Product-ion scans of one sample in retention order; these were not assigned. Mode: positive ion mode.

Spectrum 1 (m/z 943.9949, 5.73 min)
238.789 / 3
429.139 / 4
452.113 / 5
481.228 / 3
522.763 / 6
625.085 / 5
768.753 / 5
826.812 / 10
901.977 / 5
943.996 / 100

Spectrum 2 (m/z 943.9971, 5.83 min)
172.010 / 11
282.117 / 4
321.747 / 3
354.835 / 7
376.204 / 4
588.831 / 7
625.708 / 5
687.020 / 4
715.841 / 4
943.995 / 100

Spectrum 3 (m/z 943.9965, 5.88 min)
304.146 / 7
308.872 / 23
338.995 / 11
511.781 / 18
663.072 / 7
704.604 / 11
886.198 / 11
900.942 / 10
918.791 / 8
944.001 / 100

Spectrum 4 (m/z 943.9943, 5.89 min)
80.946 / 11
154.993 / 17
232.883 / 12
516.135 / 11
565.970 / 9
581.089 / 6
601.006 / 11
613.455 / 8
659.068 / 5
943.990 / 100

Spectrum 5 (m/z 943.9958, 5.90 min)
234.918 / 10
259.078 / 12
318.116 / 12
443.729 / 10
643.221 / 8
688.081 / 7
739.994 / 14
769.823 / 8
904.587 / 6
944.001 / 100

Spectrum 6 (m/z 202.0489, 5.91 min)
151.851 / 100

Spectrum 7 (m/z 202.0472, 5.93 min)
143.994 / 15
185.030 / 19
202.050 / 100

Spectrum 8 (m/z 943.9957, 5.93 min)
157.980 / 13
299.216 / 15
330.855 / 9
368.892 / 16
420.223 / 4
617.746 / 8
763.005 / 9
872.983 / 9
922.104 / 7
943.993 / 100

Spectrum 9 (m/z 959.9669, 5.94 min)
231.133 / 19
255.055 / 33
371.174 / 38
435.937 / 19
553.835 / 13
581.922 / 18
658.710 / 21
833.917 / 15
958.010 / 43
959.965 / 100

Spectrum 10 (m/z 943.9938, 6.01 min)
164.939 / 16
169.135 / 5
201.799 / 5
284.878 / 8
324.205 / 9
326.975 / 14
394.867 / 12
564.901 / 12
696.872 / 6
943.992 / 100

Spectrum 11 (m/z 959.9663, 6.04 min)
164.933 / 13
463.154 / 14
471.002 / 15
557.345 / 10
615.320 / 9
713.959 / 9
778.140 / 17
825.931 / 9
958.000 / 16
959.964 / 100

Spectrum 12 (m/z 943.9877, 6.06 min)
80.951 / 18
143.986 / 6
231.172 / 15
257.900 / 6
304.208 / 13
353.801 / 8
534.246 / 9
557.225 / 14
714.704 / 7
943.980 / 100

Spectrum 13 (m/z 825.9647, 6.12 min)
228.905 / 10
247.893 / 11
263.881 / 10
274.117 / 14
429.893 / 13
581.918 / 18
583.939 / 11
712.997 / 13
768.494 / 12
825.970 / 100

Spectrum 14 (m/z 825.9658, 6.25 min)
226.094 / 9
245.895 / 18
309.913 / 10
409.921 / 12
470.936 / 10
530.204 / 8
582.923 / 9
767.467 / 8
785.051 / 9
825.963 / 100

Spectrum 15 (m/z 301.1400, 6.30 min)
137.973 / 2
235.873 / 12
237.181 / 9
297.040 / 6
299.198 / 11
301.144 / 100

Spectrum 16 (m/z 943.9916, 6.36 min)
373.709 / 6
373.996 / 13
393.054 / 11
533.303 / 19
572.959 / 12
644.674 / 11
677.894 / 10
887.045 / 8
910.998 / 6
944.003 / 100

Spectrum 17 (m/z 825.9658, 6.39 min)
215.000 / 8
247.889 / 10
255.156 / 8
261.898 / 11
266.880 / 9
280.227 / 8
334.946 / 8
581.794 / 9
785.923 / 9
825.968 / 100

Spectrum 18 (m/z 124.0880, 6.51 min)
123.039 / 9
123.082 / 21
124.086 / 100

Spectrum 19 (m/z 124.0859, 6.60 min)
79.054 / 12
124.086 / 100

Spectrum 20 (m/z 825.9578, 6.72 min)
245.888 / 21
264.893 / 11
266.881 / 9
338.013 / 13
347.279 / 10
469.915 / 10
541.920 / 13
551.907 / 13
695.950 / 11
825.965 / 100

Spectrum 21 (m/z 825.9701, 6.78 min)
229.937 / 19
397.173 / 15
449.916 / 21
469.932 / 16
545.964 / 25
693.952 / 33
695.947 / 14
767.474 / 14
823.509 / 20
825.962 / 100

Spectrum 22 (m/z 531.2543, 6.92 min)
114.852 / 5
263.055 / 13
264.043 / 16
312.309 / 9
336.164 / 12
375.176 / 16
380.352 / 5
431.227 / 6
499.497 / 5
531.258 / 100

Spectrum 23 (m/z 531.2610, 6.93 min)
167.961 / 5
247.043 / 7
370.896 / 10
375.171 / 18
446.208 / 8
487.290 / 26
488.288 / 14
488.328 / 12
515.208 / 8
531.261 / 100

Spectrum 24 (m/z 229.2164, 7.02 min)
102.064 / 36
115.074 / 40
117.091 / 100
186.962 / 81
214.117 / 38

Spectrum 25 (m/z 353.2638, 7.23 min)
117.073 / 100
216.918 / 36
223.063 / 43
226.949 / 44
247.086 / 34
295.266 / 21
331.291 / 36
331.318 / 30
332.330 / 43
351.209 / 55

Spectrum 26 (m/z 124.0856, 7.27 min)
124.089 / 100

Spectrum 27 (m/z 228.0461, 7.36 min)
228.044 / 100
228.131 / 15
228.198 / 15
228.230 / 64

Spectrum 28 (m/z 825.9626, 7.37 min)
245.886 / 26
246.893 / 23
247.886 / 25
265.899 / 25
337.893 / 28
378.893 / 28
405.394 / 24
449.912 / 28
693.963 / 30
825.971 / 100

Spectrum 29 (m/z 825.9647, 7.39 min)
105.070 / 18
288.931 / 14
304.982 / 15
331.894 / 12
411.949 / 17
469.930 / 11
569.022 / 11
821.992 / 11
823.526 / 11
825.970 / 100

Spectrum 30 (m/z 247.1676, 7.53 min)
124.084 / 100
125.090 / 18
165.092 / 12
165.111 / 19
189.113 / 16
206.034 / 14
206.126 / 16
247.164 / 76

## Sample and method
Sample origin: Staphylococcus aureus
MS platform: maXis
Clinical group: atopic dermatitis
Extract: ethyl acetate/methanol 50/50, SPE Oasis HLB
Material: bacterial isolate extract
Project: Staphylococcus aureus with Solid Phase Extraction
